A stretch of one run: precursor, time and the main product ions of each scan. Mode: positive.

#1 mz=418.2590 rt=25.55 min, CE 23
162.3344 | 100.00
60.5638 | 91.55
52.5896 | 88.87
325.8503 | 88.53
169.0096 | 79.74
232.3005 | 79.69
58.3298 | 74.56
62.9920 | 71.68

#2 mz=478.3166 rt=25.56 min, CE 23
163.0543 | 100.00
63.0269 | 99.80
461.3315 | 87.70
70.9387 | 87.21
65.0480 | 86.77
62.8838 | 78.47

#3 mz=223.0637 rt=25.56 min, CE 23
223.0636 | 100.00
59.0454 | 15.87
124.8618 | 14.81

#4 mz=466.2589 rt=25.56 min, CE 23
77.4376 | 100.00
142.6702 | 84.38
63.7908 | 81.35
179.8009 | 78.37
73.2521 | 76.81
77.4691 | 75.54
285.5455 | 73.54
85.2920 | 72.02
96.5750 | 67.48

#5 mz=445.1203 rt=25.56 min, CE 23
359.0295 | 100.00
337.3844 | 76.46
148.8260 | 67.19
99.0702 | 63.62
51.9472 | 62.01
64.0244 | 59.81
69.9953 | 58.64

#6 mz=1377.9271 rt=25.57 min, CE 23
246.1240 | 100.00
278.2814 | 100.00
1113.5408 | 96.14
192.1466 | 92.09
507.5748 | 86.72

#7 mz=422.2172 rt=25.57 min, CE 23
70.0396 | 100.00
268.9741 | 81.69
235.1883 | 79.54
358.6822 | 78.56
168.8291 | 71.73
292.7354 | 71.44

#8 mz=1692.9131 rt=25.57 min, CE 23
884.9366 | 100.00
261.7314 | 99.37
296.1495 | 89.06
1227.5134 | 85.06
1048.9590 | 84.86
215.0181 | 83.98
445.0881 | 82.42
433.3342 | 81.10
281.3632 | 79.74
252.1272 | 79.05

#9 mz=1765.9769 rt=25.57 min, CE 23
512.0184 | 100.00
551.5373 | 95.21
221.5990 | 91.89
1037.5670 | 90.38
713.7258 | 88.48
221.6134 | 84.42
247.3996 | 82.71
352.5428 | 78.08
169.3266 | 77.54
154.9377 | 77.05

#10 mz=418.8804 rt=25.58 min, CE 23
57.9601 | 100.00
155.8512 | 98.78
299.2967 | 93.51
314.3222 | 82.86

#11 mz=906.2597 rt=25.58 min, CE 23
355.0712 | 100.00
429.0892 | 95.51
333.9574 | 59.81
364.7300 | 52.34
421.1328 | 51.95
114.0158 | 51.86
267.7189 | 50.15

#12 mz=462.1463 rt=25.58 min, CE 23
75.0562 | 100.00
160.0906 | 98.49
374.3848 | 85.94
59.9820 | 85.35
425.6570 | 83.94
102.9780 | 77.20

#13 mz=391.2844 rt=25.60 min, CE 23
129.1380 | 100.00
176.8733 | 93.85
329.8027 | 93.41
226.0648 | 92.82

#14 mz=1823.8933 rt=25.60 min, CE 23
576.4073 | 100.00
1757.9700 | 94.43
1218.1285 | 83.98
1593.8922 | 83.89
1498.9862 | 82.28
312.5656 | 81.01
530.6365 | 79.44
231.1337 | 77.64
192.5299 | 75.88
152.2809 | 75.10

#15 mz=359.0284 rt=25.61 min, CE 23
320.2384 | 100.00
302.2456 | 92.04
109.0355 | 85.94
188.8301 | 85.64
345.1096 | 80.08
103.8525 | 76.22
176.9509 | 75.24
63.8831 | 74.76

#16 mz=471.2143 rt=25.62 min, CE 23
471.2151 | 100.00
456.4228 | 21.73
235.2211 | 21.13
372.7332 | 20.91
284.3046 | 20.57
57.9622 | 20.02
221.2578 | 19.90
85.1189 | 19.12

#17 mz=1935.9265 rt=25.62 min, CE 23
202.0889 | 100.00
395.5735 | 69.14
1707.4460 | 61.67
1533.4413 | 61.57
1887.7018 | 61.43
797.3611 | 57.37
738.9967 | 54.69

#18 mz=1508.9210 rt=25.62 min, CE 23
323.4522 | 100.00
933.2671 | 92.09
243.5920 | 88.92
576.9746 | 88.82
153.1005 | 80.66

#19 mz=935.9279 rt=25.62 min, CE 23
202.0889 | 100.00
134.3137 | 81.88
240.4783 | 71.04
148.5250 | 68.75
171.2549 | 68.16
112.9095 | 66.70
140.5631 | 64.45
361.7825 | 64.45
209.3015 | 61.18
127.4605 | 60.16

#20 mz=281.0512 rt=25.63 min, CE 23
281.0509 | 100.00
192.4129 | 95.31
90.5557 | 78.56
95.9033 | 78.03
107.4940 | 76.37
82.7511 | 75.59
68.6483 | 71.58
52.9669 | 65.58

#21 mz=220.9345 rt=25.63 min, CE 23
90.9767 | 100.00
118.0537 | 21.49
113.1271 | 20.41

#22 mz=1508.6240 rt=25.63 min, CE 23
326.3060 | 100.00
1224.6858 | 92.87
887.1122 | 92.63
332.7615 | 91.06
256.0689 | 88.62
151.0136 | 86.62
257.3013 | 85.35

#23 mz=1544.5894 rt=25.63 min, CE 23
326.3373 | 100.00
151.5483 | 85.50
243.1857 | 84.13
1229.8936 | 83.84
624.7080 | 81.79
191.1899 | 80.08
430.0340 | 75.98
172.2330 | 74.07
832.6724 | 73.97
550.7319 | 71.19

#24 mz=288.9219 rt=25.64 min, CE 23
220.9346 | 100.00
90.9768 | 52.73
93.0589 | 24.46
92.0356 | 24.18
147.0472 | 19.85

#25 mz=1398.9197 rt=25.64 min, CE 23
657.6364 | 100.00
203.0312 | 95.12
657.7817 | 93.65
884.8450 | 90.04
362.1087 | 78.61

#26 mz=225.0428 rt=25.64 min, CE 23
225.0430 | 100.00
120.1628 | 37.53
68.9451 | 35.00

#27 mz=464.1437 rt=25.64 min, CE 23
302.8105 | 100.00
77.9750 | 75.54
50.9666 | 71.68
114.0319 | 66.75

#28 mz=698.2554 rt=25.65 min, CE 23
369.1221 | 100.00
295.1031 | 88.87
239.0950 | 84.42
221.0843 | 74.32
216.9986 | 52.39
167.0546 | 50.63
467.5619 | 43.09
178.1799 | 41.70

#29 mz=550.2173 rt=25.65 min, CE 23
86.8899 | 100.00
418.8149 | 93.02
128.1572 | 81.30
131.0463 | 75.88

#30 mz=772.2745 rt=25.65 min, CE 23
88.9782 | 100.00
243.2656 | 77.00
103.8466 | 76.86
114.9141 | 76.42
640.6849 | 72.95
252.8402 | 68.51

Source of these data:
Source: Homo sapiens
Mass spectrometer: Thermo Orbitrap Exploris 240
Strain: HFF-hTERT fibroblasts
Treatment: HCMV infection (TB40/E-GFP)
Material: cultured fibroblast cells
Time: 48 hours post infection
This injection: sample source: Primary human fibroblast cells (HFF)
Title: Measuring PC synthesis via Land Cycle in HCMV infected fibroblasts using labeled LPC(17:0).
